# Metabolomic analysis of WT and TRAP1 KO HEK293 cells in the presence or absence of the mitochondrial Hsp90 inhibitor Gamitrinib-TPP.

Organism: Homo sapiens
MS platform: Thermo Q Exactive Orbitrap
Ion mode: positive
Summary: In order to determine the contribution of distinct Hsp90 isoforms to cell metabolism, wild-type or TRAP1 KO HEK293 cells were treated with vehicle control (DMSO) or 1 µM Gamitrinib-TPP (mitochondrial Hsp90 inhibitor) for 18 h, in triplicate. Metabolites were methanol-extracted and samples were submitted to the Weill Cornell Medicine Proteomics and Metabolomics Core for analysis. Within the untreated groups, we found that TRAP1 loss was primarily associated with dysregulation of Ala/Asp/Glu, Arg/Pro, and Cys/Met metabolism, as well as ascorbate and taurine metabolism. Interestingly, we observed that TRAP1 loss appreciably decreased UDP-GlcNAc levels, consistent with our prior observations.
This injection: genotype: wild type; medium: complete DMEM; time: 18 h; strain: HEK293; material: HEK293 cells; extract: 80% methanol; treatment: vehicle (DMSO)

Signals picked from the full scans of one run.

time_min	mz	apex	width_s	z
4.57	81.045	1.5e6	19	-
4.62	168.066	4.6e5	20	1
4.80	81.045	1.4e6	20	-
4.93	246.170	5.3e6	24	1
4.98	83.060	1.7e6	9	-
5.11	83.060	1.7e6	4	-
5.13	81.045	1.5e6	15	-
5.29	81.045	1.3e6	4	-
5.43	130.159	6.7e5	261	-
5.54	81.045	1.4e6	15	-
5.56	232.154	1.3e7	17	1
5.56	83.060	2.1e6	39	-
5.67	81.045	1.3e6	12	-
5.69	136.062	1.1e6	20	1
5.91	210.134	5.6e5	17	1
5.94	165.051	1.1e6	74	-
5.98	114.066	6.5e6	17	1
5.98	136.048	7.2e5	17	1
5.98	227.125	3.4e5	13	1
6.14	104.992	3.9e5	115	-
6.20	83.060	2.6e6	13	-
6.33	218.139	5.8e7	14	1
6.33	158.118	1.2e6	17	1
6.33	124.087	1.1e6	141	-
6.33	240.121	9.0e5	14	1
6.33	95.060	4.1e5	5	-
6.35	83.060	2.8e6	30	-
6.38	81.045	1.3e6	9	-
6.46	81.045	1.3e6	23	-
6.53	95.060	4.3e5	303	-
6.71	128.954	7.6e5	132	-
6.80	178.086	4.8e5	17	1
6.86	104.992	4.3e5	46	1
6.88	144.102	3.0e5	19	1
7.01	262.165	5.0e5	16	1
7.01	207.113	4.6e5	11	1
7.03	166.086	5.6e7	15	1
7.03	120.081	3.9e6	14	1
7.03	210.050	1.9e6	15	1
7.03	125.071	6.5e5	216	-
7.03	130.159	6.4e5	47	-
7.03	397.111	3.6e5	13	1
7.03	190.086	2.9e5	14	1
7.11	86.096	1.8e6	5	-
7.11	104.992	4.0e5	11	-
7.11	127.073	4.0e5	20	-
7.18	81.045	1.3e6	29	-
7.20	86.096	4.3e6	5	-
7.22	130.159	5.7e5	6	-
7.24	132.102	8.7e7	15	1
7.24	86.096	4.7e6	9	1
7.24	130.086	3.7e5	18	1
7.26	133.105	6.0e6	15	1
7.26	173.128	8.4e5	14	1
7.28	204.123	4.2e7	15	1
7.28	81.045	1.4e6	40	-
7.28	105.042	1.0e6	162	1
7.28	119.090	8.3e5	6	-
7.28	226.105	4.6e5	15	1
7.30	86.096	4.0e6	7	1
7.32	242.100	3.6e6	10	1
7.32	291.070	4.6e5	11	1
7.32	137.046	4.5e5	15	1
7.32	204.133	2.7e5	15	-
7.34	220.118	5.9e6	15	1
7.34	264.082	4.9e5	15	-
7.34	186.112	3.6e5	16	1
7.36	104.992	4.3e5	9	-
7.38	118.086	2.2e7	12	1
7.38	140.068	2.2e6	15	1
7.38	156.042	4.2e5	11	1
7.42	119.090	1.3e6	14	1
7.44	176.139	5.7e5	15	1
7.47	315.166	2.8e5	10	1
7.49	104.992	4.6e5	8	-
7.55	198.087	1.5e6	13	1
7.57	165.051	2.1e6	99	-
7.61	86.096	5.2e6	11	1
7.63	132.102	8.5e7	15	1
7.63	86.096	5.8e6	15	1
7.63	176.066	1.3e6	16	1
7.63	130.159	5.5e5	5	-
7.63	255.119	3.5e5	18	-
7.63	123.055	3.2e5	34	-
7.65	171.076	5.6e5	13	1
7.65	248.149	3.0e5	14	1
7.67	132.097	4.5e5	15	-
7.72	162.076	5.9e5	13	1
7.85	328.139	5.4e5	13	-
7.85	104.992	5.3e5	142	-
7.89	83.060	1.4e6	8	-
7.89	178.086	4.7e5	14	1
7.93	81.045	1.1e6	20	-
7.98	205.097	4.6e6	15	1
7.98	249.061	3.8e5	17	1
7.98	159.092	3.1e5	15	-
8.00	188.071	2.3e6	15	1
8.00	83.060	1.6e6	19	-
8.04	150.058	2.0e7	14	1
8.04	133.032	2.4e6	14	1
8.04	151.062	1.1e6	14	1
8.04	294.155	9.4e5	14	1
8.04	141.066	7.4e5	13	1
8.04	194.022	5.7e5	15	1
8.04	104.053	3.9e5	14	1
8.04	316.137	3.0e5	13	1
8.17	135.003	5.9e5	18	1
8.36	128.954	7.1e5	25	-
8.38	222.005	3.4e5	73	-
8.51	162.050	4.7e5	13	1
8.53	160.035	1.0e6	6	-
8.53	170.092	8.1e5	5	-
8.56	81.045	1.1e6	89	-
8.58	118.086	2.5e7	16	1
8.58	116.066	4.3e5	7	-
8.60	72.081	1.4e6	15	1
8.60	70.065	1.1e6	7	-
8.64	83.060	1.5e6	32	-
8.66	116.071	8.8e7	16	1
8.66	117.074	5.0e6	15	1
8.66	160.034	1.2e6	12	1
8.66	70.065	1.2e6	9	1
8.66	215.040	3.0e5	17	1
8.66	157.097	2.9e5	14	1
8.68	170.092	2.3e6	16	1
8.68	325.038	8.1e5	16	1
8.70	174.014	1.0e6	19	1
8.70	303.056	4.5e5	15	-
8.72	116.074	5.6e5	15	1
8.74	141.066	5.0e5	18	1
8.74	116.067	4.6e5	6	-
8.76	123.055	3.2e5	38	-
9.00	128.954	6.9e5	15	-
9.00	222.005	3.2e5	54	-
9.02	183.062	3.1e5	49	-
9.06	146.165	5.6e5	173	-
9.08	139.050	3.1e5	6	-
9.10	165.051	2.5e6	126	-
9.10	206.078	1.3e6	201	1
9.10	222.055	1.1e6	198	1
9.10	192.024	8.3e5	16	1
9.12	162.112	6.3e7	16	1
9.12	184.094	4.9e5	15	1
9.16	160.133	3.4e6	14	1
9.16	132.102	6.9e5	7	-
9.16	162.107	3.0e5	17	-
9.18	181.028	2.0e6	211	-
9.18	83.060	2.0e6	21	-
9.18	165.054	1.9e6	15	1
9.18	241.049	4.2e5	120	1
9.18	166.052	3.1e5	180	-
9.18	147.044	2.7e5	16	1
9.21	182.081	1.8e7	15	1
9.21	146.118	1.0e7	15	1
9.21	136.076	2.0e6	15	1
9.21	226.045	1.0e6	18	1
9.21	225.072	4.1e5	115	1
9.21	123.044	3.2e5	14	1
9.23	139.050	1.1e6	11	1
9.23	147.121	8.3e5	15	1
9.25	144.102	6.3e5	15	1
9.27	132.102	6.6e5	61	-
9.42	104.107	1.6e6	7	-
9.49	170.092	8.1e5	13	-
9.53	104.107	4.1e6	5	-
9.53	122.081	3.0e6	22	1
9.64	128.954	9.2e5	48	-
9.66	104.107	5.8e6	8	1
9.73	104.107	6.0e6	16	1
9.81	104.071	1.2e6	21	1
9.86	166.053	1.8e6	13	1
9.86	188.035	1.2e6	12	1
9.88	203.053	1.5e6	18	1
9.92	234.077	9.1e5	19	1
9.94	105.042	1.1e6	101	-
9.94	162.112	5.5e5	8	1
9.96	244.079	4.0e5	18	1
9.98	132.067	2.8e6	15	1
10.00	114.091	2.1e6	148	-
10.00	133.074	2.0e6	6	-
10.00	263.061	4.4e5	28	-
10.04	83.060	1.8e6	10	-
10.04	90.055	8.7e5	7	-
10.08	176.041	7.9e5	15	1
10.10	307.110	3.2e5	13	-
10.12	90.055	1.8e6	5	-
10.12	118.086	1.0e6	12	-
10.14	133.074	4.1e6	8	-
10.16	114.091	2.2e6	15	-
10.16	83.060	2.2e6	12	-
10.16	102.055	6.6e5	6	-
10.16	344.134	3.7e5	14	-
10.18	154.059	3.0e7	18	1
10.18	136.048	7.9e6	17	1
10.18	170.033	5.2e6	17	1
10.18	285.128	3.6e6	12	1
10.18	280.092	2.6e6	13	1
10.18	258.110	2.4e6	14	1
10.18	132.083	1.2e6	20	-
10.18	81.045	1.0e6	19	-
